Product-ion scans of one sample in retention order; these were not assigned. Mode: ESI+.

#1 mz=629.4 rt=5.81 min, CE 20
# mass	intensity
381.3	62
399.3	100
400.3	29
417.3	82
453.4	45
629.4	36

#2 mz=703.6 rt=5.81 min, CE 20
# mass	intensity
89.1	3
103.1	2
133.1	2
184.1	100
185.1	6
701.6	17
703.6	46

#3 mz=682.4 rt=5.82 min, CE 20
# mass	intensity
89.1	62
133.1	57
663.5	100
664.5	45

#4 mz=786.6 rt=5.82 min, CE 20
# mass	intensity
89.1	14
133.1	7
147.1	6
184.1	100
185.1	7
783.6	14
784.6	69
786.6	91

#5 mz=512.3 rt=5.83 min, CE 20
# mass	intensity
86.1	2
104.1	52
105.1	3
184.1	56
185.1	3
494.3	5
510.4	31
512.3	100

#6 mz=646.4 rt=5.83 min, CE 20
# mass	intensity
184.1	24
381.3	69
382.3	20
397.3	8
399.3	100
400.3	28
415.3	34
417.3	75
418.3	21
433.3	8
435.4	20
453.4	37
454.4	12
557.4	12
575.4	20
593.4	25
594.4	10
611.4	23
629.4	40
630.4	14
644.4	9
646.4	57

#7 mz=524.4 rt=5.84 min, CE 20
# mass	intensity
86.1	3
104.1	68
105.1	4
125.0	1
184.1	100
185.1	6
186.1	1
258.1	2
504.4	3
506.4	4
507.4	1
521.4	3
522.4	54
524.4	75

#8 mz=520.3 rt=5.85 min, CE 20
# mass	intensity
86.1	3
104.1	72
105.1	3
184.1	100
185.1	4
258.1	2
502.3	4
503.3	1
504.4	2
506.4	1
518.3	2
520.3	68

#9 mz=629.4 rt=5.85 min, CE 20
# mass	intensity
381.3	37
382.3	22
383.3	21
399.3	100
400.3	36
417.3	47
418.3	20
435.4	27
453.4	61
520.3	22
611.4	21
629.4	38

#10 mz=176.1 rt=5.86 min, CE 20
# mass	intensity
72.1	72
87.0	22
87.0	100
130.1	25
159.1	26
176.1	22

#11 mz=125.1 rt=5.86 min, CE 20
# mass	intensity
125.1	100

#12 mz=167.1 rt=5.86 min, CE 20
# mass	intensity
124.1	48
167.1	100

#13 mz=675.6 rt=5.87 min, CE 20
# mass	intensity
89.1	5
133.1	8
184.1	100
673.5	10
675.6	38

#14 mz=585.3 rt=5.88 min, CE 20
# mass	intensity
355.3	34
356.3	12
357.3	100
358.3	26
373.3	41
374.3	10
375.3	17
585.3	33

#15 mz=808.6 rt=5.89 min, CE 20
# mass	intensity
184.1	100
496.3	17
806.6	51
808.6	54

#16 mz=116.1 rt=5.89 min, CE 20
# mass	intensity
98.1	100

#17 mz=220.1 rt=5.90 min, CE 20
# mass	intensity
90.1	100

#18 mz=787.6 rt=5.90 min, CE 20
# mass	intensity
103.1	6
184.1	100
185.1	8
784.6	38
785.6	42
787.6	48

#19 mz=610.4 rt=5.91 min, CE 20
# mass	intensity
416.3	45
434.3	25
496.3	100

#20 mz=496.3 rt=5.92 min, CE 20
# mass	intensity
86.1	3
104.1	63
105.1	3
125.0	1
184.1	100
185.1	5
258.1	2
313.3	1
478.3	5
479.3	1
494.3	4
496.3	93

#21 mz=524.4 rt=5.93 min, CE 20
# mass	intensity
86.1	4
104.1	76
105.1	5
125.0	2
184.1	100
185.1	7
186.1	2
258.1	2
504.4	3
506.4	5
507.4	1
521.4	3
522.4	59
524.4	83

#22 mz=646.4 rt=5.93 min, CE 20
# mass	intensity
184.1	21
363.3	11
381.3	57
382.3	19
397.3	12
399.3	100
400.3	30
415.3	39
416.3	12
417.3	78
418.4	22
433.3	10
435.4	15
453.4	34
454.4	12
557.4	13
575.4	23
593.4	18
594.4	13
611.4	19
612.4	8
629.4	28
630.4	14
644.4	12
646.4	59

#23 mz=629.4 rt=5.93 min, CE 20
# mass	intensity
259.3	66
381.3	58
385.3	57
399.3	100
400.3	27
403.3	44
414.3	51
416.3	42
417.3	29
417.3	61
432.3	44
453.4	30
615.4	29
629.4	46

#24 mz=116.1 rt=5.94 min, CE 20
# mass	intensity
98.1	100
116.1	46

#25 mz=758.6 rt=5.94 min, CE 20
# mass	intensity
89.1	2
133.1	2
184.1	74
185.1	4
756.6	5
758.6	100

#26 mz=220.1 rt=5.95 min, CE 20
# mass	intensity
90.1	100

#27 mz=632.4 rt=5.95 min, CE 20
# mass	intensity
385.3	100
386.3	41
399.3	27
400.3	29
403.3	59
404.3	24
421.3	33
439.4	27
579.4	37
597.4	30
615.4	43

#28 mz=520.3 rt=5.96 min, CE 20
# mass	intensity
86.1	3
104.1	75
105.1	3
184.1	100
185.1	5
258.1	2
502.3	4
504.4	3
506.4	1
518.3	2
520.3	72

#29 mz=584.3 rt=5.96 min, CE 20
# mass	intensity
212.1	9
355.3	55
356.3	21
357.3	100
358.3	22
373.3	76
374.3	22
375.3	16

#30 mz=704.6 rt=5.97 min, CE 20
# mass	intensity
89.1	2
133.1	1
184.1	100
185.1	7
701.6	4
702.6	7
704.6	19

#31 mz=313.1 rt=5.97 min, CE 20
# mass	intensity
91.1	59
140.0	47
208.0	100

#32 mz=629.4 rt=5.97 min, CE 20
# mass	intensity
259.3	100
381.3	31
385.3	77
399.3	60
400.3	30
403.3	55
414.3	48
416.3	47
417.3	40
417.3	30
432.3	52
453.4	32
579.4	43
615.4	51
629.4	47

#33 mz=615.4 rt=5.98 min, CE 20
# mass	intensity
385.3	83
386.3	38
403.3	100
439.3	32

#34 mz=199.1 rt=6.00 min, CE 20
# mass	intensity
156.1	95
171.1	100

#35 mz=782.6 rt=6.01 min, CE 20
# mass	intensity
89.1	8
133.1	6
184.1	100
496.3	6
780.6	8
782.6	79

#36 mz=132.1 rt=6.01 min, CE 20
# mass	intensity
73.1	100
86.1	54

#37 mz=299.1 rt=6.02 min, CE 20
# mass	intensity
255.1	42
299.1	100

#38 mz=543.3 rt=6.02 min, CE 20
# mass	intensity
86.1	6
104.1	90
105.1	4
184.1	100
185.1	6
331.2	7
526.3	6
540.4	4
541.4	7
543.3	4

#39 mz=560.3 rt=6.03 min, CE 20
# mass	intensity
331.2	100

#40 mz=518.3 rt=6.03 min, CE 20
# mass	intensity
86.1	4
104.1	82
105.1	3
125.0	1
184.1	100
185.1	3
258.1	2
337.3	2
502.3	7
503.3	2
504.4	2
518.3	4

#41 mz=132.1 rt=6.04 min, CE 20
# mass	intensity
73.1	100
86.1	29

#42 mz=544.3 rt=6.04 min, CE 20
# mass	intensity
86.1	4
104.1	69
105.1	2
184.1	68
185.1	3
271.2	3
331.2	5
526.3	4
528.4	3
542.3	6
544.3	100

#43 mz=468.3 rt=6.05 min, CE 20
# mass	intensity
86.1	4
104.1	52
105.1	3
125.0	2
184.1	58
185.1	3
414.3	3
450.3	5
468.3	100

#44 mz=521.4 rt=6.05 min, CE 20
# mass	intensity
86.1	3
104.1	74
105.1	3
125.0	1
184.1	100
185.1	5
258.1	2
502.3	3
504.4	2
506.4	2
521.4	17

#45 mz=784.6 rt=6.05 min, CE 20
# mass	intensity
184.1	100
185.1	6
782.6	56
784.6	61

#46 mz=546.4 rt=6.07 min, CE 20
# mass	intensity
86.1	4
104.1	64
105.1	5
184.1	86
185.1	4
526.3	5
528.4	5
544.3	100
546.4	71

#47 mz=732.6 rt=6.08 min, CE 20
# mass	intensity
89.1	10
184.1	100
730.5	10
730.6	12
732.6	46

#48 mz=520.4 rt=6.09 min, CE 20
# mass	intensity
86.1	4
104.1	73
105.1	3
125.0	1
184.1	100
185.1	4
258.1	2
502.3	4
504.4	2
506.4	1
518.3	2
520.3	69

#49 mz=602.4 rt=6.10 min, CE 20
# mass	intensity
355.3	78
373.3	100
374.3	38
391.3	33

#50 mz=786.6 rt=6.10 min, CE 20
# mass	intensity
184.1	100
185.1	11
783.6	14
784.6	86
786.6	91

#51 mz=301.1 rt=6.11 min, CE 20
# mass	intensity
255.1	86
299.1	100
301.1	67

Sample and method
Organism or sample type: Homo sapiens
MS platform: Bruker Impact II QqTOF
Sample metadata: clinical group: decompensated NAFLD-related cirrhosis; material: serum; method: HILIC; SeQuant ZIC-pHILIC Column; Bruker Impact II QqTOF; chromatography: HILIC; SeQuant ZIC-pHILIC Column
Title: Cirrhosis-related metabolomics study
